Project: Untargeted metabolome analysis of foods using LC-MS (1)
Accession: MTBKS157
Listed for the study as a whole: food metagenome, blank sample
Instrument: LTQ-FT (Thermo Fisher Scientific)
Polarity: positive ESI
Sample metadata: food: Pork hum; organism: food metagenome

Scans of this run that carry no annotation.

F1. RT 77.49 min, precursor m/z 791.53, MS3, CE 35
strong (>30%): 772.25 773.62
medium (5-30%): 755.27 755.89

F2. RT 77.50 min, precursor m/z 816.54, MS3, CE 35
strong (>30%): 798.25
medium (5-30%): 518.97 532.99 581.93 676.34 780.48 798.97
weak (<5%): 558.13

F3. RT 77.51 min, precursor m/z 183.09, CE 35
strong (>30%): 146.85 164.93
medium (5-30%): 128.91

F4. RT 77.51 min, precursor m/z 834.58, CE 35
strong (>30%): 676.47 716.45 780.63 798.50 816.07 816.71
medium (5-30%): 504.45 675.85
weak (<5%): 754.16 775.24

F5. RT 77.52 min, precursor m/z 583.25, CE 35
strong (>30%): 565.34 568.34
medium (5-30%): 402.31 523.48 548.37 566.42 569.38
weak (<5%): 539.51 554.28

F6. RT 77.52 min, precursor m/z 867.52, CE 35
strong (>30%): 472.38 531.61 607.46
medium (5-30%): 276.90 709.43 799.66 830.92 848.60

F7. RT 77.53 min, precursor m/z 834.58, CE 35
strong (>30%): 676.48 677.57 716.36 717.59 798.54 799.60 816.51 817.51
medium (5-30%): 422.98 736.89 780.80 781.61 789.61
weak (<5%): 661.72 693.65

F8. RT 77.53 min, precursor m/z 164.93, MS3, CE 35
strong (>30%): 146.88
medium (5-30%): 128.90
weak (<5%): 103.05

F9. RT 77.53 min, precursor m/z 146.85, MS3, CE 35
strong (>30%): 68.90 128.98
medium (5-30%): 70.73 102.86

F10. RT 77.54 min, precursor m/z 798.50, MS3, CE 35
strong (>30%): 546.90
medium (5-30%): 504.56 522.17 631.12

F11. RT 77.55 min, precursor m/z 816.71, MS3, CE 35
strong (>30%): 798.49
medium (5-30%): 676.62 762.29 780.62

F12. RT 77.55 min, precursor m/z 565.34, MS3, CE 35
strong (>30%): 523.34 550.45
medium (5-30%): 522.60 537.35 547.43 548.35 551.48
weak (<5%): 384.23 508.42 519.09

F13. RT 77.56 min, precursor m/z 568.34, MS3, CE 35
strong (>30%): 553.36
medium (5-30%): 481.40 509.45 510.25 554.23

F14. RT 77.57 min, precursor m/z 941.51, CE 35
strong (>30%): 313.29 385.06 488.63 621.37 675.75 685.36 697.10 731.65 822.34 823.49 840.72 843.12 869.56 880.73 905.28 923.40 931.12
medium (5-30%): 581.69

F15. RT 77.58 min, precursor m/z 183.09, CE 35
strong (>30%): 146.94 164.92
medium (5-30%): 128.91

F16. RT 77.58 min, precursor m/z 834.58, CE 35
strong (>30%): 676.41 716.56 798.50 816.43
medium (5-30%): 780.65

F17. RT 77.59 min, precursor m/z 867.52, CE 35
strong (>30%): 808.46
medium (5-30%): 405.16 428.26 463.17 537.25 610.65 690.46 705.03 708.64 766.09 767.94 807.64 821.43 849.43

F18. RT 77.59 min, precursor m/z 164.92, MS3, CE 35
strong (>30%): 146.84
medium (5-30%): 128.99

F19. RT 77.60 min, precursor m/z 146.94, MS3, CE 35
strong (>30%): 68.81
medium (5-30%): 111.05
weak (<5%): 81.00

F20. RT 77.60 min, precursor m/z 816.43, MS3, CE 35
strong (>30%): 798.55
medium (5-30%): 489.40
weak (<5%): 780.36

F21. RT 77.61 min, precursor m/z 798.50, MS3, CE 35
strong (>30%): 312.34 504.75 762.48
medium (5-30%): 409.04

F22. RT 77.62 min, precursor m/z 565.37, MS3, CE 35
strong (>30%): 523.30 550.47
medium (5-30%): 385.44 537.52 547.43 548.21
weak (<5%): 505.16 508.42 524.06

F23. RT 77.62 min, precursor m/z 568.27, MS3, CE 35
strong (>30%): 553.35
medium (5-30%): 495.70 509.43 510.49 554.30
weak (<5%): 551.80

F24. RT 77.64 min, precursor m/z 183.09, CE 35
strong (>30%): 146.89 164.91
medium (5-30%): 128.89

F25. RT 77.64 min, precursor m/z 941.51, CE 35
strong (>30%): 323.56 351.17 387.16 510.81 677.29
medium (5-30%): 541.43

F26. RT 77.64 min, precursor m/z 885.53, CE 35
strong (>30%): 333.25 701.64 778.97 867.24 868.25
medium (5-30%): 309.15 693.72 771.49 797.49 827.33 841.50

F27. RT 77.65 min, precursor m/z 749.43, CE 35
strong (>30%): 489.50 493.13 507.42 731.44
medium (5-30%): 313.11 317.04 321.02 339.35 349.23 419.09 437.11 475.07 511.27 651.55 713.38 730.78
weak (<5%): 587.12 669.53

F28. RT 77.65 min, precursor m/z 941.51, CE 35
strong (>30%): 348.25 512.08 777.85 882.15 883.88 904.73 906.24 923.93
medium (5-30%): 457.64 510.20

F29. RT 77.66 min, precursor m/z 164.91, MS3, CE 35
strong (>30%): 146.96
medium (5-30%): 128.96
weak (<5%): 110.87

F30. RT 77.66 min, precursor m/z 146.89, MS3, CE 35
strong (>30%): 68.88 129.05
medium (5-30%): 100.97 110.99

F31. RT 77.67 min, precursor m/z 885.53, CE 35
strong (>30%): 348.37 501.39 811.93 839.11
medium (5-30%): 263.86 453.92 541.21 625.68 629.82 767.09 849.21 866.68 867.75

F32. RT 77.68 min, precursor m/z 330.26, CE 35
strong (>30%): 195.07 213.07 295.06 312.31
medium (5-30%): 252.04 252.95 277.32 307.04
weak (<5%): 230.10 245.11 251.11 256.11 270.07 313.15

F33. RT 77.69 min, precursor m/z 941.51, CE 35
strong (>30%): 556.14 923.56
medium (5-30%): 672.93 699.38 781.44

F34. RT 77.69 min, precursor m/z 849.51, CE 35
strong (>30%): 557.09 575.72 589.47 815.66 830.20
medium (5-30%): 249.45 271.53 666.98 687.49 693.05 773.54 812.28 832.63

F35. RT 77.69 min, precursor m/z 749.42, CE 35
strong (>30%): 317.25 437.27 489.53 493.32 507.51 511.19 585.28 608.58 730.22 731.46
medium (5-30%): 312.83 331.00 349.23 359.47 409.95 518.22 527.56 605.53

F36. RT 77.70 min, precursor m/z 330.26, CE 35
strong (>30%): 195.13 213.04 295.17
medium (5-30%): 277.30 299.35 312.35 313.01
weak (<5%): 281.09

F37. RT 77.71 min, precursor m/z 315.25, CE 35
strong (>30%): 279.17 297.16
weak (<5%): 186.92

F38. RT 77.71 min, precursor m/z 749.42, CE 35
strong (>30%): 437.16 489.46 493.23 507.53 511.28 731.22
medium (5-30%): 313.38 339.25 349.28 419.02 439.16 475.30 587.58 635.24 651.59 687.46 713.37 731.90

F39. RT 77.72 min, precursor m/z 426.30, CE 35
strong (>30%): 262.49 332.42 346.69 362.28 363.34 368.51 408.32
medium (5-30%): 261.05 282.35 312.98 321.20 409.98 411.23 417.23

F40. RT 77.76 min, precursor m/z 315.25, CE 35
strong (>30%): 279.20 297.17
weak (<5%): 186.96

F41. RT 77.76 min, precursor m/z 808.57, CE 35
strong (>30%): 650.51 690.55 772.58 790.53
medium (5-30%): 754.39 789.81

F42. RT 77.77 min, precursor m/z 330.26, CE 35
strong (>30%): 195.12 213.01 295.19
medium (5-30%): 159.00 256.24 258.07 270.00 312.13 313.22 321.55
weak (<5%): 251.04 283.98

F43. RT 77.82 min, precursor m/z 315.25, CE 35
strong (>30%): 279.19 297.21
weak (<5%): 186.88

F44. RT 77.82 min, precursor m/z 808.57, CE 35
strong (>30%): 650.49 690.41 772.61 790.57
medium (5-30%): 287.25 617.79 754.57 789.82

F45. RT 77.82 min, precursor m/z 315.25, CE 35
strong (>30%): 280.19 298.18

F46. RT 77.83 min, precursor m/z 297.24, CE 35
strong (>30%): 279.16
medium (5-30%): 261.18

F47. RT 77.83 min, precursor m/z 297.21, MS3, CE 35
strong (>30%): 279.20
weak (<5%): 243.12 261.39

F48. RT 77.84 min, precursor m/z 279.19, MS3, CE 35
strong (>30%): 243.28 261.27
medium (5-30%): 109.15 133.03 136.97 147.05 149.03 151.06 163.07 164.99 173.15 177.37 181.19 191.28 201.36 209.13 223.25 233.14

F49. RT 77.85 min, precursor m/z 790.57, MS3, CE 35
strong (>30%): 772.61
medium (5-30%): 478.52 690.72 754.39

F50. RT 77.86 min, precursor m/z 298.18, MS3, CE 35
strong (>30%): 280.17
weak (<5%): 262.20

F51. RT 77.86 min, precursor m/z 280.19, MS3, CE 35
strong (>30%): 151.05 234.32 244.13 262.19
medium (5-30%): 112.85 122.15 146.31 157.19 160.15 164.97 166.12 174.24 181.13 188.08 196.37 210.28 223.17 224.16

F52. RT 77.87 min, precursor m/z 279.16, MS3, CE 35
strong (>30%): 243.14 261.33
medium (5-30%): 135.05 145.06 147.07 149.14 150.98 153.02 161.27 162.95 165.13 167.25 169.11 181.16 186.99 191.21 221.27 233.30

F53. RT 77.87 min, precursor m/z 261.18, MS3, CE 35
strong (>30%): 163.02 173.20 243.25
medium (5-30%): 95.11 145.12 147.17 174.99 187.16 193.40 203.25
weak (<5%): 219.18

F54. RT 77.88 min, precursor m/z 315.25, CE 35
strong (>30%): 280.25 298.19
weak (<5%): 187.99

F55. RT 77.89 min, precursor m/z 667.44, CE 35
strong (>30%): 353.26
medium (5-30%): 223.15
weak (<5%): 649.60

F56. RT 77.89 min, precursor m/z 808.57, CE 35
strong (>30%): 650.54 690.59 772.53 790.51
medium (5-30%): 385.64 448.25 539.19 746.96
weak (<5%): 479.95 687.04 789.35

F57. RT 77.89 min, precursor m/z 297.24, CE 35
strong (>30%): 279.18
medium (5-30%): 261.29

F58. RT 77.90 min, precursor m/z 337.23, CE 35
strong (>30%): 279.25 319.35
medium (5-30%): 150.98 153.06 163.07 201.18 219.25 220.04 236.06 243.65 246.33 261.46 269.13 270.33 290.51 291.36 301.40 318.74

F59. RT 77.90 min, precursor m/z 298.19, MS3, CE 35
strong (>30%): 280.28
medium (5-30%): 244.18 262.40

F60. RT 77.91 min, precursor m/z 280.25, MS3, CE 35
strong (>30%): 94.98 110.00 168.16 174.12 262.19
medium (5-30%): 97.41 135.13 136.30 151.34 166.18 188.15 194.94 195.98 210.29 234.44 244.31 268.26
weak (<5%): 173.16

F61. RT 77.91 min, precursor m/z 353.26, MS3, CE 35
strong (>30%): 223.14
medium (5-30%): 240.83 335.25

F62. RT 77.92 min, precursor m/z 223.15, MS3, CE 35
strong (>30%): 94.86 108.82 134.94 149.00 175.27 181.29 205.14
medium (5-30%): 120.83

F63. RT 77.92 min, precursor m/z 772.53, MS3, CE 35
strong (>30%): 323.07

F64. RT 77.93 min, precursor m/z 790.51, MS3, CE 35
strong (>30%): 772.54
medium (5-30%): 650.30 728.64 754.72
weak (<5%): 442.20 690.20

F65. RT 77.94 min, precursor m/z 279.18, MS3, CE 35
strong (>30%): 243.26 261.21
medium (5-30%): 137.11 147.08 149.14 163.07 165.03 167.05 181.17 209.14 233.18
weak (<5%): 95.03 112.94 120.97 151.02 161.08 173.07 187.00

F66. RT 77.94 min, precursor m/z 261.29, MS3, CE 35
strong (>30%): 243.24
medium (5-30%): 147.16 151.14 161.18 179.21 233.24
weak (<5%): 189.28

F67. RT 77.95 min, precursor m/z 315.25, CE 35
strong (>30%): 280.19 298.13

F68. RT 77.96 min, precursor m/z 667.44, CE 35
strong (>30%): 353.28
medium (5-30%): 223.09

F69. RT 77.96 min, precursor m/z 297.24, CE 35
strong (>30%): 279.17
medium (5-30%): 261.27

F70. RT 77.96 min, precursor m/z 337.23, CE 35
strong (>30%): 207.13 267.19 279.27 318.87
medium (5-30%): 150.21 152.69 154.00 155.72 158.85 220.37 243.20 244.98 276.22 277.32 280.64 294.42 319.53 337.34

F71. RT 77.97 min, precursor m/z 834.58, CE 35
strong (>30%): 676.61 716.41 798.56 816.45
medium (5-30%): 775.75 780.59
weak (<5%): 675.96 784.01

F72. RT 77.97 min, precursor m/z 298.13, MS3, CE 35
strong (>30%): 280.24

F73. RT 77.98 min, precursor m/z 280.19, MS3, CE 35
strong (>30%): 244.31 262.40
medium (5-30%): 109.61 117.85 133.81 135.98 143.22 147.95 152.17 163.46 182.20 201.09 209.17 234.39
weak (<5%): 111.92 164.29 177.02 188.15

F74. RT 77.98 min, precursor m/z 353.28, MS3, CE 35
strong (>30%): 223.10
medium (5-30%): 240.92 335.36
